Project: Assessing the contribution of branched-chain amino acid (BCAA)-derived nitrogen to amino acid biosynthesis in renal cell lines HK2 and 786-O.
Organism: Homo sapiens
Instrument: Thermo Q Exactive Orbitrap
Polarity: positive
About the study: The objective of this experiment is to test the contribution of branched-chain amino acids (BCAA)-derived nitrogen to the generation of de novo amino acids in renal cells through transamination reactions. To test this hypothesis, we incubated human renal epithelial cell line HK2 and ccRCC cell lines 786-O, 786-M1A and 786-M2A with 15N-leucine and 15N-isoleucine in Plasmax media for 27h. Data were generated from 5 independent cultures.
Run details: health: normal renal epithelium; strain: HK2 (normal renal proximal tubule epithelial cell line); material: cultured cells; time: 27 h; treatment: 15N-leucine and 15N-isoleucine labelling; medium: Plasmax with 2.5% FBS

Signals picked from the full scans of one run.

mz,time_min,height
291.130,9.58,3.8e5
115.069,9.60,3.4e5
184.073,9.62,1.0e6
283.109,9.64,1.2e6
336.086,9.64,1.1e6
124.998,9.64,1.1e6
261.604,9.64,5.5e5
285.109,9.64,5.3e5
622.247,9.66,1.0e6
302.073,9.66,5.2e5
221.018,9.68,4.8e5
258.143,9.68,4.5e5
440.059,9.68,3.9e5
411.092,9.68,2.1e5
258.154,9.70,1.1e6
98.984,9.70,8.4e5
258.220,9.70,6.7e5
473.167,9.70,5.8e5
258.135,9.70,5.6e5
258.079,9.70,5.4e5
87.078,9.70,5.1e5
88.075,9.72,7.0e5
469.196,9.72,6.1e5
139.017,9.74,1.2e6
526.430,9.74,2.9e5
416.054,9.74,1.7e5
110.027,9.76,7.9e5
142.159,9.76,4.3e5
394.351,9.76,3.5e5
125.071,9.76,3.1e5
107.070,9.76,2.8e5
270.147,9.78,1.4e5
247.166,9.81,1.4e5
166.097,9.83,2.1e5
512.415,9.83,2.0e5
138.066,9.83,1.9e5
132.117,9.85,7.3e5
103.955,9.85,2.9e5
191.164,9.85,2.7e5
88.075,9.87,7.9e5
157.073,9.87,7.6e5
350.112,9.87,4.3e5
111.055,9.87,2.8e5
174.991,9.87,2.6e5
408.366,9.87,1.9e5
538.161,9.87,1.8e5
405.198,9.87,1.8e5
239.148,9.87,1.6e5
300.200,9.87,1.2e5
335.094,9.89,2.8e5
151.032,9.89,1.9e5
462.145,9.89,1.6e5
116.107,9.89,1.3e5
375.197,9.91,2.6e5
234.917,9.91,2.6e5
101.107,9.91,1.5e5
125.107,9.91,1.5e5
348.028,9.91,1.4e5
288.224,9.93,4.7e5
332.998,9.93,3.2e5
95.060,9.93,2.0e5
424.362,9.93,1.8e5
380.336,9.93,1.6e5
109.101,9.93,1.4e5
132.037,9.95,2.3e5
132.091,9.98,1.2e6
128.953,9.98,8.6e5
98.984,10.00,7.1e5
147.069,10.00,3.5e5
164.136,10.00,1.5e5
212.063,10.00,1.4e5
133.060,10.02,1.2e6
172.115,10.02,8.3e5
332.184,10.02,3.2e5
99.055,10.02,2.6e5
147.057,10.02,2.5e5
263.073,10.02,2.2e5
147.093,10.02,2.0e5
130.034,10.02,1.9e5
227.102,10.02,1.7e5
452.393,10.02,1.6e5
199.180,10.02,1.1e5
147.070,10.04,5.0e5
146.092,10.04,3.9e5
185.032,10.04,2.7e5
402.127,10.04,2.5e5
132.120,10.04,2.5e5
82.052,10.04,1.6e5
147.027,10.04,1.6e5
115.075,10.04,1.5e5
380.145,10.04,1.4e5
190.049,10.04,1.4e5
191.127,10.04,1.2e5
191.040,10.06,4.6e5
156.138,10.06,4.0e5
275.257,10.06,1.8e5
325.152,10.06,1.6e5
244.117,10.06,1.4e5
220.169,10.06,1.3e5
88.075,10.08,8.6e5
193.143,10.08,3.7e5
152.031,10.08,3.7e5
367.163,10.08,2.9e5
172.073,10.08,2.8e5
358.163,10.08,2.0e5
165.113,10.08,1.6e5
103.086,10.08,1.5e5
141.091,10.08,1.4e5
155.046,10.08,1.3e5
171.149,10.10,6.1e5
151.047,10.10,5.8e5
132.101,10.10,5.2e5
195.122,10.10,3.8e5
87.055,10.10,2.5e5
134.064,10.10,2.0e5
280.163,10.10,1.9e5
448.141,10.10,1.5e5
126.136,10.10,1.3e5
177.024,10.12,3.8e5
130.055,10.12,3.8e5
388.111,10.12,3.0e5
147.059,10.12,2.7e5
147.095,10.12,2.6e5
130.035,10.12,2.0e5
141.138,10.12,1.7e5
427.153,10.12,1.7e5
198.185,10.12,1.7e5
232.040,10.12,1.6e5
257.149,10.12,1.6e5
242.157,10.12,1.4e5
157.082,10.12,1.0e5
142.122,10.14,2.1e5
189.123,10.14,2.0e5
116.034,10.14,2.0e5
202.179,10.14,1.8e5
350.325,10.14,1.8e5
147.162,10.14,1.4e5
85.047,10.14,1.3e5
158.096,10.14,1.2e5
132.101,10.16,5.4e5
204.122,10.16,3.3e5
139.050,10.16,2.2e5
289.255,10.16,2.1e5
350.121,10.16,1.7e5
159.065,10.16,1.6e5
235.153,10.16,1.2e5
333.188,10.16,1.1e5
367.148,10.16,1.1e5
86.060,10.18,1.0e6
207.158,10.18,2.1e5
170.117,10.18,1.4e5
142.117,10.18,1.3e5
392.286,10.18,1.2e5
192.039,10.18,1.2e5
79.021,10.18,1.1e5
132.072,10.21,9.1e5
251.069,10.21,4.8e5
156.096,10.21,1.8e5
244.117,10.21,1.7e5
134.057,10.21,1.3e5
155.106,10.21,1.3e5
306.253,10.21,1.2e5
129.127,10.21,1.1e5
364.341,10.21,1.1e5
247.226,10.21,1.1e5
157.028,10.21,1.0e5
139.017,10.23,1.3e6
235.912,10.23,1.1e6
405.208,10.23,7.2e5
149.023,10.23,6.0e5
237.910,10.23,2.4e5
313.174,10.23,2.2e5
309.202,10.23,2.1e5
388.226,10.23,1.5e5
143.081,10.23,1.2e5
252.066,10.23,1.2e5
317.192,10.23,1.2e5
212.060,10.23,1.1e5
158.173,10.23,1.0e5
540.445,10.23,1.0e5
121.966,10.23,1.0e5
310.234,10.25,2.5e5
220.181,10.25,2.0e5
418.051,10.25,1.6e5
168.945,10.25,1.3e5
264.158,10.25,1.2e5
220.177,10.25,1.1e5
128.143,10.25,1.1e5
157.097,10.25,9.9e4
168.122,10.25,9.6e4
261.159,10.25,9.5e4
127.086,10.27,2.1e5
89.071,10.27,1.8e5
105.953,10.27,1.7e5
570.455,10.27,1.5e5
122.081,10.27,1.4e5
262.143,10.27,1.1e5
137.078,10.27,1.1e5
376.268,10.27,9.8e4
180.044,10.29,3.7e5
